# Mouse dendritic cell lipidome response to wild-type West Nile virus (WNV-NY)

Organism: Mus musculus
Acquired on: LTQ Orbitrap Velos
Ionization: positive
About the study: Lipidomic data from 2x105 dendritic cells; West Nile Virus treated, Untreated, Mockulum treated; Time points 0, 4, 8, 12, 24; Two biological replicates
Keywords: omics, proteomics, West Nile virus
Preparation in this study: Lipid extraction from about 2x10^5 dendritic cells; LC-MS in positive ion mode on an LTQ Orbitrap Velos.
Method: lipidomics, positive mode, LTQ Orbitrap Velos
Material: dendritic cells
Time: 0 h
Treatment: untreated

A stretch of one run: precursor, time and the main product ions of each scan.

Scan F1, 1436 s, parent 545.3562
127.995 | 126; 254.063 | 116; 292.182 | 231; 306.186 | 162; 313.221 | 118; 316.196 | 170; 370.855 | 186; 379.124 | 141; 392.853 | 157; 415.438 | 247; 455.538 | 187; 457.289 | 200; 463.449 | 188; 468.524 | 170; 482.390 | 144; 483.455 | 117; 486.479 | 190; 489.235 | 481; 489.950 | 387; 499.206 | 188; 500.330 | 387; 501.202 | 158; 502.276 | 122; 509.676 | 176; 513.227 | 242; 527.615 | 999; 528.464 | 683; 543.103 | 149

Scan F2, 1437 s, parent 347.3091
123.136 | 40; 135.174 | 61; 165.172 | 60; 179.190 | 34; 193.219 | 120; 205.227 | 48; 207.172 | 82; 231.150 | 64; 239.245 | 65; 249.273 | 55; 259.233 | 81; 263.238 | 70; 267.191 | 47; 269.282 | 46; 273.304 | 79; 277.172 | 88; 283.196 | 48; 291.316 | 134; 297.371 | 39; 301.363 | 37; 303.247 | 60; 305.296 | 94; 315.140 | 118; 316.102 | 54; 319.379 | 129; 329.282 | 999; 330.340 | 338; 331.299 | 555

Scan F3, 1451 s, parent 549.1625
116.995 | 999; 433.308 | 41; 443.280 | 69; 491.482 | 50; 493.288 | 130; 531.461 | 86; 532.261 | 33

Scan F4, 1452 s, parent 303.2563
95.086 | 131; 99.136 | 84; 102.093 | 64; 107.086 | 164; 109.102 | 143; 111.118 | 80; 121.102 | 141; 123.118 | 190; 133.103 | 196; 135.118 | 136; 137.134 | 82; 147.118 | 105; 149.134 | 181; 151.115 | 74; 157.901 | 58; 161.134 | 108; 173.134 | 98; 175.150 | 100; 177.166 | 165; 179.109 | 141; 193.125 | 124; 201.165 | 241; 223.052 | 106; 239.793 | 63; 247.171 | 100; 257.229 | 999; 285.224 | 519; 290.044 | 76

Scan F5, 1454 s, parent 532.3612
319.112 | 34; 375.176 | 948; 431.239 | 999; 487.302 | 426; 532.360 | 92

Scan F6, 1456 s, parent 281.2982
109.125 | 50; 123.157 | 46; 125.095 | 23; 137.096 | 30; 149.109 | 45; 150.197 | 22; 153.179 | 20; 155.113 | 27; 157.198 | 34; 179.051 | 95; 181.184 | 28; 183.209 | 42; 185.216 | 42; 189.242 | 29; 193.238 | 32; 207.242 | 59; 211.177 | 27; 223.195 | 20; 225.147 | 62; 227.218 | 28; 235.101 | 99; 245.265 | 200; 246.180 | 324; 249.239 | 43; 263.196 | 623; 264.247 | 999

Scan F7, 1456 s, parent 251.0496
59.039 | 24; 85.046 | 21; 99.030 | 24; 111.065 | 50; 123.146 | 48; 135.151 | 31; 137.144 | 69; 149.157 | 69; 151.186 | 27; 153.033 | 32; 155.065 | 24; 163.120 | 60; 167.187 | 57; 174.988 | 340; 179.222 | 29; 189.138 | 30; 191.217 | 48; 193.224 | 34; 195.207 | 102; 205.141 | 58; 208.094 | 23; 209.155 | 86; 215.203 | 95; 223.197 | 47; 232.203 | 47; 233.244 | 999; 233.881 | 23

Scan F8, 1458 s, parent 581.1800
117.011 | 999; 118.014 | 240; 119.015 | 96; 147.022 | 22; 147.118 | 43; 239.049 | 40; 279.117 | 33; 280.121 | 27; 295.112 | 21; 337.027 | 186; 393.090 | 328; 435.164 | 62; 469.122 | 127; 525.185 | 700; 551.168 | 132

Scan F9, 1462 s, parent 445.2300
109.041 | 84; 154.974 | 47; 161.008 | 42; 175.080 | 96; 193.087 | 27; 225.008 | 275; 238.992 | 999; 281.096 | 76; 337.165 | 229; 343.205 | 22; 389.199 | 52; 427.409 | 177; 429.192 | 107; 445.224 | 886

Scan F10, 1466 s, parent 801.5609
203.111 | 60; 219.129 | 999; 219.806 | 21; 560.222 | 39; 728.445 | 100; 782.419 | 23; 783.524 | 79; 784.502 | 228

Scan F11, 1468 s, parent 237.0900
116.969 | 693; 134.980 | 110; 149.134 | 20; 152.991 | 35; 195.038 | 999; 219.213 | 69; 237.086 | 146

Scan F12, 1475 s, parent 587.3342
294.264 | 35; 331.272 | 100; 339.297 | 290; 340.288 | 460; 341.309 | 303; 471.885 | 36; 472.555 | 41; 473.552 | 45; 480.856 | 54; 500.394 | 113; 511.310 | 356; 524.468 | 61; 527.355 | 36; 529.262 | 999; 530.204 | 46; 531.270 | 221; 535.559 | 56; 541.986 | 52; 546.789 | 36; 551.625 | 86; 552.548 | 55; 555.475 | 51; 562.610 | 45; 568.649 | 91; 569.534 | 404; 570.473 | 303; 571.089 | 39; 580.785 | 71

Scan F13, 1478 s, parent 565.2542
215.082 | 37; 241.229 | 36; 271.234 | 111; 279.140 | 66; 281.226 | 26; 335.116 | 162; 341.273 | 41; 453.080 | 75; 509.192 | 999; 547.554 | 25

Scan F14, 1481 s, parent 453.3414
151.053 | 104; 165.131 | 65; 175.133 | 66; 201.153 | 45; 205.143 | 80; 213.230 | 33; 215.129 | 59; 223.111 | 254; 228.892 | 35; 231.230 | 35; 255.254 | 55; 257.316 | 45; 259.120 | 100; 261.240 | 44; 279.091 | 61; 301.185 | 76; 379.172 | 32; 381.382 | 33; 389.268 | 91; 397.067 | 932; 398.084 | 96; 407.331 | 992; 408.390 | 71; 409.363 | 217; 417.342 | 47; 434.377 | 37; 435.309 | 999; 436.328 | 84

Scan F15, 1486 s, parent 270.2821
158.149 | 999; 212.212 | 27; 214.216 | 36; 220.238 | 29; 234.238 | 33; 237.266 | 30; 238.274 | 103; 252.213 | 114; 253.250 | 54

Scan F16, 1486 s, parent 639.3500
338.029 | 23; 353.192 | 25; 387.198 | 21; 393.092 | 35; 394.094 | 67; 395.095 | 58; 433.158 | 22; 526.189 | 121; 527.192 | 262; 582.252 | 209; 583.255 | 999

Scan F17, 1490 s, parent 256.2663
95.045 | 27; 102.066 | 21; 116.075 | 21; 123.144 | 22; 124.114 | 39; 125.119 | 22; 139.169 | 30; 150.144 | 33; 157.077 | 34; 158.185 | 33; 163.171 | 37; 164.181 | 71; 171.196 | 34; 182.131 | 58; 183.213 | 189; 184.224 | 157; 186.212 | 30; 199.148 | 91; 200.199 | 44; 201.174 | 999; 202.157 | 699; 219.247 | 38; 220.264 | 348; 221.169 | 249; 221.919 | 22; 228.274 | 30; 238.185 | 772; 239.195 | 455

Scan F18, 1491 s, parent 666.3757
215.145 | 26; 223.054 | 32; 271.209 | 67; 279.117 | 85; 335.181 | 116; 433.159 | 50; 453.128 | 68; 509.190 | 394; 565.254 | 158; 621.317 | 999

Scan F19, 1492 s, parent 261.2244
113.081 | 23; 121.143 | 47; 131.037 | 29; 135.035 | 90; 145.070 | 26; 147.069 | 58; 149.069 | 118; 153.169 | 23; 159.082 | 42; 161.128 | 73; 163.108 | 179; 173.061 | 54; 175.110 | 32; 177.104 | 81; 187.140 | 54; 201.099 | 23; 215.205 | 31; 233.201 | 52; 243.171 | 999

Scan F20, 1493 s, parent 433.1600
159.062 | 24; 215.100 | 89; 223.089 | 88; 226.960 | 21; 244.978 | 113; 271.176 | 27; 279.098 | 311; 321.015 | 402; 322.921 | 51; 335.167 | 137; 376.411 | 38; 377.109 | 999; 398.413 | 31; 415.349 | 77; 416.339 | 81

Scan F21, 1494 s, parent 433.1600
159.148 | 24; 211.007 | 21; 215.143 | 98; 223.017 | 89; 244.989 | 118; 271.319 | 30; 279.096 | 288; 321.037 | 437; 323.012 | 89; 335.175 | 182; 377.117 | 999; 378.123 | 25; 398.397 | 22; 415.355 | 90; 416.357 | 115

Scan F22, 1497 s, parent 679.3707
194.126 | 619; 209.092 | 185; 220.106 | 398; 235.072 | 247; 248.185 | 152; 305.214 | 237; 312.262 | 151; 318.368 | 221; 320.313 | 405; 327.275 | 163; 377.274 | 519; 382.304 | 235; 415.891 | 195; 478.557 | 160; 537.648 | 227; 550.331 | 180; 577.462 | 276; 578.268 | 922; 597.460 | 156; 601.940 | 168; 603.657 | 164; 616.502 | 259; 621.520 | 649; 623.413 | 732; 634.511 | 215; 636.696 | 219; 661.603 | 999; 662.577 | 948

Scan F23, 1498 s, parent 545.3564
206.017 | 85; 217.004 | 94; 219.139 | 80; 289.106 | 76; 317.226 | 132; 351.241 | 133; 353.105 | 132; 383.170 | 90; 384.293 | 122; 393.397 | 80; 398.375 | 118; 435.225 | 82; 460.225 | 118; 461.297 | 80; 482.435 | 268; 484.121 | 126; 485.395 | 179; 489.278 | 874; 499.337 | 248; 500.332 | 764; 501.396 | 85; 502.466 | 141; 509.478 | 122; 526.794 | 102; 527.488 | 999; 528.347 | 653; 529.092 | 106; 536.707 | 79

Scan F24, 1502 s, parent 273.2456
109.117 | 53; 123.102 | 65; 135.117 | 78; 139.096 | 29; 147.185 | 80; 149.134 | 38; 153.142 | 39; 163.185 | 97; 165.054 | 51; 167.193 | 63; 173.061 | 33; 175.095 | 43; 177.197 | 51; 185.138 | 31; 189.199 | 74; 191.066 | 51; 199.123 | 52; 201.212 | 340; 203.200 | 139; 213.143 | 73; 217.191 | 221; 227.197 | 28; 229.041 | 47; 231.092 | 171; 241.186 | 125; 245.307 | 187; 255.183 | 999; 256.273 | 166

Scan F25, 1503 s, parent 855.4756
107.050 | 193; 163.113 | 442; 219.177 | 217; 273.092 | 992; 402.110 | 159; 452.091 | 52; 508.153 | 999; 614.196 | 358

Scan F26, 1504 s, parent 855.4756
614.184 | 185; 670.204 | 848; 725.058 | 48; 726.282 | 999

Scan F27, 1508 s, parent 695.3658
283.282 | 429; 311.307 | 671; 337.245 | 152; 353.430 | 274; 369.253 | 223; 439.419 | 121; 448.385 | 150; 477.307 | 116; 564.524 | 143; 581.380 | 178; 593.360 | 118; 619.561 | 133; 621.408 | 289; 622.390 | 999; 632.396 | 122; 635.434 | 165; 637.533 | 868; 639.071 | 587; 651.559 | 280; 659.610 | 163; 660.346 | 339; 663.398 | 405; 672.116 | 172; 676.755 | 220; 677.464 | 680; 678.406 | 323; 680.191 | 695; 684.615 | 145

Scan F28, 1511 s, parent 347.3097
123.042 | 9; 131.102 | 9; 137.100 | 7; 147.074 | 8; 151.141 | 16; 159.081 | 28; 173.050 | 7; 219.228 | 9; 247.236 | 8; 249.194 | 10; 259.136 | 13; 261.147 | 14; 273.206 | 9; 275.133 | 11; 277.164 | 9; 287.221 | 16; 291.238 | 30; 293.318 | 8; 300.206 | 8; 301.302 | 16; 305.248 | 17; 311.213 | 16; 315.204 | 11; 319.236 | 16; 329.258 | 151; 330.294 | 108; 331.341 | 30; 347.311 | 999

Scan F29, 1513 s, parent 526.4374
133.087 | 688; 141.071 | 33; 170.156 | 999; 171.159 | 120; 177.114 | 128; 227.049 | 28; 239.049 | 116; 240.053 | 62; 327.205 | 32; 337.027 | 35; 338.032 | 20; 339.304 | 282; 340.308 | 96; 381.364 | 21; 413.059 | 26; 414.062 | 37; 469.123 | 91; 470.126 | 191

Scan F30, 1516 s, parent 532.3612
319.113 | 28; 375.176 | 936; 431.239 | 999; 487.302 | 404; 532.355 | 63

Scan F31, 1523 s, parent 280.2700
95.087 | 32; 97.102 | 25; 109.102 | 35; 111.118 | 13; 114.093 | 20; 121.102 | 15; 123.118 | 23; 128.108 | 22; 133.103 | 18; 135.118 | 22; 137.134 | 19; 142.124 | 16; 147.119 | 18; 149.134 | 23; 151.150 | 18; 156.140 | 18; 161.134 | 18; 163.150 | 18; 165.165 | 24; 170.156 | 16; 175.150 | 16; 179.181 | 24; 184.171 | 15; 221.229 | 14; 245.229 | 177; 262.256 | 15; 263.240 | 268; 280.267 | 999

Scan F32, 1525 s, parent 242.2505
83.099 | 112; 109.099 | 86; 114.151 | 123; 116.157 | 539; 128.096 | 87; 154.964 | 61; 158.063 | 195; 170.051 | 34; 172.103 | 119; 178.150 | 43; 182.200 | 196; 184.141 | 56; 186.797 | 96; 192.233 | 167; 198.119 | 204; 200.130 | 223; 205.202 | 77; 224.197 | 999; 225.196 | 619

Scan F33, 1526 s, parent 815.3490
93.864 | 39; 116.969 | 303; 133.087 | 72; 173.098 | 241; 174.101 | 83; 184.075 | 227; 195.038 | 999; 201.092 | 154; 202.098 | 58; 233.120 | 84; 234.124 | 60; 275.251 | 35; 283.266 | 120; 289.182 | 41; 328.945 | 48; 437.857 | 40; 626.209 | 59; 649.237 | 100; 650.242 | 367; 682.265 | 173; 705.298 | 44; 706.303 | 305

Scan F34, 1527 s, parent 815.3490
194.965 | 921; 230.080 | 42; 233.098 | 55; 234.153 | 70; 283.250 | 30; 289.209 | 105; 290.197 | 83; 387.946 | 45; 495.484 | 34; 545.679 | 24; 572.645 | 37; 573.566 | 30; 589.328 | 27; 631.006 | 49; 633.958 | 23; 643.438 | 32; 681.384 | 103; 682.412 | 361; 706.388 | 82; 708.543 | 24; 714.412 | 26; 737.555 | 242; 738.365 | 999; 742.914 | 30; 758.471 | 27; 797.563 | 115; 798.220 | 25; 806.916 | 38

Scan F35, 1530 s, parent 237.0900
116.969 | 692; 134.980 | 114; 152.991 | 28; 195.038 | 999; 237.086 | 154

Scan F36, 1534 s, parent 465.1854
113.001 | 96; 117.011 | 87; 147.022 | 77; 165.033 | 78; 195.044 | 310; 213.055 | 999; 229.005 | 26; 259.016 | 976; 409.122 | 65; 447.174 | 63; 465.185 | 78

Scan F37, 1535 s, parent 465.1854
213.022 | 254; 258.979 | 999; 409.115 | 319

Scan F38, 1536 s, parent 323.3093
175.171 | 21; 211.028 | 34; 225.256 | 25; 249.127 | 37; 261.275 | 38; 267.115 | 45; 269.201 | 21; 278.247 | 999; 279.205 | 31; 281.177 | 48; 282.266 | 30; 287.338 | 141; 305.376 | 591; 306.259 | 72

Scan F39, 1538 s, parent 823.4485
107.050 | 177; 133.087 | 104; 163.113 | 201; 179.834 | 35; 186.905 | 37; 202.825 | 30; 207.774 | 35; 210.938 | 39; 219.177 | 999; 239.174 | 39; 254.929 | 32; 257.944 | 32; 273.719 | 35; 283.266 | 228; 284.269 | 91; 285.275 | 33; 348.293 | 33; 489.800 | 46; 491.793 | 40; 521.981 | 35; 522.447 | 33; 568.218 | 40; 604.596 | 36; 631.089 | 39; 680.291 | 36; 804.534 | 42

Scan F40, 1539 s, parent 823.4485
219.147 | 194; 283.318 | 22; 523.502 | 22; 544.193 | 35; 549.571 | 37; 550.573 | 27; 551.628 | 39; 552.539 | 20; 582.156 | 161; 638.201 | 576; 692.889 | 28; 694.266 | 999; 694.930 | 47; 750.471 | 23; 805.390 | 25

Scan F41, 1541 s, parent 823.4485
219.098 | 201; 544.173 | 30; 549.549 | 26; 551.572 | 28; 552.606 | 22; 582.113 | 132; 638.182 | 502; 692.900 | 51; 694.237 | 999; 750.439 | 36

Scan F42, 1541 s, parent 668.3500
133.088 | 31; 137.097 | 30; 153.092 | 37; 165.093 | 337; 166.096 | 125; 179.108 | 42; 235.171 | 159; 236.175 | 87; 272.210 | 65; 279.121 | 29; 280.124 | 44; 321.030 | 35; 336.184 | 57; 337.184 | 55; 377.096 | 104; 378.096 | 54; 413.401 | 26; 433.159 | 72; 434.160 | 44; 455.145 | 38; 510.193 | 156; 511.195 | 223; 566.257 | 52; 567.260 | 117; 612.262 | 89; 618.783 | 27; 622.318 | 128; 623.323 | 999

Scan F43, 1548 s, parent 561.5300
179.119 | 53; 245.261 | 72; 246.254 | 89; 263.220 | 101; 264.284 | 134; 280.274 | 548; 281.258 | 999; 282.264 | 575; 333.189 | 23; 420.413 | 26; 451.292 | 29; 505.277 | 129; 525.326 | 21; 543.417 | 91; 544.450 | 67

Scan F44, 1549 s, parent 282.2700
95.086 | 19; 96.089 | 21; 109.102 | 33; 110.106 | 28; 111.109 | 12; 120.091 | 12; 122.106 | 17; 124.121 | 15; 128.108 | 18; 129.111 | 17; 136.122 | 19; 137.133 | 12; 138.137 | 15; 143.127 | 18; 147.119 | 12; 150.137 | 17; 152.153 | 13; 163.142 | 13; 164.154 | 17; 166.170 | 11; 223.234 | 41; 226.209 | 16; 246.230 | 15; 247.236 | 224; 264.261 | 12; 265.246 | 312; 280.264 | 15; 282.273 | 999

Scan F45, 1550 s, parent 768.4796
184.055 | 68; 375.205 | 65; 376.151 | 46; 377.211 | 56; 431.359 | 200; 432.337 | 313; 433.293 | 202; 487.355 | 244; 488.325 | 999; 489.336 | 913; 491.427 | 41; 495.483 | 88; 497.521 | 29; 523.507 | 89; 551.747 | 34; 579.484 | 21; 620.657 | 24; 627.650 | 883; 629.053 | 27; 639.442 | 137; 661.351 | 20; 696.475 | 120; 725.688 | 26; 733.589 | 23; 736.443 | 40; 737.416 | 24; 750.698 | 112; 751.773 | 84

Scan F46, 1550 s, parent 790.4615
302.163 | 999; 455.185 | 102; 511.202 | 274

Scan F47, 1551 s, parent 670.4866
245.187 | 176; 263.208 | 313; 280.243 | 999; 391.239 | 207; 653.583 | 20

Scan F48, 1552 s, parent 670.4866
245.228 | 167; 263.245 | 285; 280.247 | 999; 391.246 | 208

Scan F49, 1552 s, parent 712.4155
245.247 | 61; 263.306 | 93; 280.232 | 386; 283.303 | 21; 321.070 | 33; 377.294 | 53; 433.153 | 999; 434.196 | 54; 495.768 | 29; 496.373 | 37; 571.150 | 22; 572.551 | 61; 654.408 | 27; 656.406 | 137; 669.413 | 24; 694.460 | 103; 695.401 | 627; 703.637 | 34

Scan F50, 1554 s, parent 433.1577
147.122 | 21; 159.116 | 27; 215.119 | 121; 223.028 | 99; 226.989 | 22; 244.973 | 126; 271.217 | 55; 279.070 | 369; 320.990 | 390; 335.153 | 260; 377.080 | 999; 378.162 | 22

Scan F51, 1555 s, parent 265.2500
95.134 | 72; 113.127 | 57; 120.157 | 28; 121.135 | 35; 125.142 | 41; 133.164 | 21; 135.169 | 79; 136.133 | 90; 137.058 | 119; 138.161 | 105; 142.183 | 100; 148.136 | 37; 162.142 | 39; 163.145 | 43; 165.193 | 83; 166.215 | 68; 167.200 | 55; 176.109 | 34; 177.186 | 69; 178.221 | 32; 182.192 | 47; 190.231 | 30; 191.155 | 70; 196.235 | 21; 208.245 | 27; 209.269 | 39; 246.277 | 291; 247.230 | 999
